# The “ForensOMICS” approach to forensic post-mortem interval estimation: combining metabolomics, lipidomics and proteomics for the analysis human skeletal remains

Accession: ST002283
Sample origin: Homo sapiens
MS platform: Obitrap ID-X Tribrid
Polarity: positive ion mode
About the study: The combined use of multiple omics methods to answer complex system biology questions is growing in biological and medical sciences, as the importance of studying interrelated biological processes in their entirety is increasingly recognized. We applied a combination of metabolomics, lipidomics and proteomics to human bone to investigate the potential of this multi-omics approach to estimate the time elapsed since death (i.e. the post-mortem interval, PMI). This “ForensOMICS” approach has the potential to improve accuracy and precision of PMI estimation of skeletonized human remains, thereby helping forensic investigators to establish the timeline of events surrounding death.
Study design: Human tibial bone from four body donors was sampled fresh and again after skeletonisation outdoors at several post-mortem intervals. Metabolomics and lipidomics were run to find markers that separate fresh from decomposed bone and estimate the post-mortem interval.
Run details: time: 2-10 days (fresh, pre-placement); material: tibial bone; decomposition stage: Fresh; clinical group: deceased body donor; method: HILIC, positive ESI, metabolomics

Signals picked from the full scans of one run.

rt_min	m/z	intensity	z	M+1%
4.91	263.1105	6.2e4	-	-
4.92	158.1533	2.8e5	1	10
4.92	228.0971	2.8e5	1	12
4.92	252.0946	2.7e5	-	-
4.92	212.1022	1.9e5	-	-
4.92	199.1070	1.4e5	-	-
4.92	230.1126	9.0e4	-	-
4.92	200.1023	8.7e4	-	-
4.92	330.1647	7.8e4	-	-
4.92	245.1850	7.1e4	-	-
4.92	185.0913	5.9e4	-	-
4.93	245.1235	1.2e5	-	-
4.94	136.0864	1.4e5	-	-
4.95	184.0631	2.0e5	-	-
4.95	279.1693	1.3e5	-	-
4.95	352.1585	1.1e5	-	-
4.95	330.1761	7.8e4	-	-
4.95	213.0862	6.2e4	-	-
4.95	313.1495	6.1e4	-	-
4.98	187.1070	9.5e4	-	-
4.99	709.4430	1.7e5	-	-
4.99	131.0810	1.1e5	-	-
4.99	355.2080	8.9e4	-	-
4.99	385.1713	8.7e4	-	-
4.99	524.3724	8.0e4	-	-
4.99	611.0512	8.0e4	-	-
4.99	554.3916	6.4e4	-	-
4.99	651.1189	6.1e4	-	-
4.99	359.1553	5.7e4	-	-
4.99	456.2443	5.6e4	-	-
5.01	482.3229	6.6e4	-	-
5.02	143.1173	1.2e5	-	-
5.02	319.1365	1.2e5	-	-
5.02	206.0916	8.0e4	-	-
5.03	297.1546	1.7e5	-	-
5.03	285.1547	8.6e4	-	-
5.03	141.1017	6.8e4	-	-
5.04	292.1258	1.0e5	-	-
5.04	115.0861	6.1e4	-	-
5.05	328.1965	6.6e4	-	-
5.07	270.1438	2.4e5	-	-
5.07	283.1391	7.9e4	-	-
5.07	110.0708	7.1e4	-	-
5.08	427.2289	1.7e5	1	25
5.08	449.2110	1.2e5	1	20
5.08	307.1367	1.0e5	-	-
5.08	422.2003	9.9e4	-	-
5.09	478.1895	3.2e5	1	22
5.09	383.1918	5.7e4	-	-
5.10	456.2078	2.0e5	1	22
5.10	475.2176	1.0e5	1	41
5.10	400.2181	9.0e4	-	-
5.10	637.1118	7.7e4	-	-
5.10	357.1761	5.8e4	-	-
5.10	514.2255	2.9e5	1	25
5.11	138.0422	2.7e5	-	-
5.11	175.0010	1.0e5	-	-
5.12	295.0652	3.4e5	1	10
5.12	665.4171	2.9e5	1	19
5.12	267.1441	2.0e5	-	-
5.12	341.1811	1.9e5	-	-
5.12	173.4588	1.5e5	-	-
5.12	821.5679	1.2e5	2	97
5.12	181.0090	1.1e5	-	-
5.12	438.3779	1.0e5	-	-
5.12	325.1494	9.5e4	-	-
5.12	394.3515	8.8e4	-	-
5.12	568.3981	8.5e4	-	-
5.12	273.0833	8.0e4	-	-
5.12	173.4625	6.8e4	-	-
5.12	523.6685	6.7e4	-	-
5.13	363.1632	8.3e4	-	-
5.13	185.1389	6.2e4	-	-
5.13	364.1583	5.9e4	-	-
5.13	533.8404	5.8e4	-	-
5.13	538.2967	5.7e4	-	-
5.14	553.7230	1.0e5	-	-
5.14	596.3762	9.8e4	3	83
5.14	565.3592	7.6e4	-	-
5.14	880.6125	6.7e4	-	-
5.14	278.1100	6.4e4	-	-
5.14	865.5940	6.3e4	-	-
5.14	514.3887	5.9e4	-	-
5.14	668.9814	5.6e4	-	-
5.15	250.1038	9.6e4	-	-
5.16	114.0610	2.0e5	-	-
5.16	524.7071	7.7e4	3	47
5.17	272.0857	6.1e4	-	-
5.18	115.0627	2.2e5	-	-
5.19	249.1061	5.9e4	-	-
5.20	354.1791	5.9e4	-	-
5.21	136.0476	3.3e5	-	-
5.21	289.0460	7.4e4	-	-
5.21	113.7233	6.5e4	-	-
5.23	115.0626	1.7e5	-	-
5.23	172.1074	6.7e4	-	-
5.24	271.1391	3.3e5	1	12
5.24	235.2007	2.5e5	1	12
5.24	174.1230	1.3e5	-	-
5.24	253.1285	1.3e5	-	-
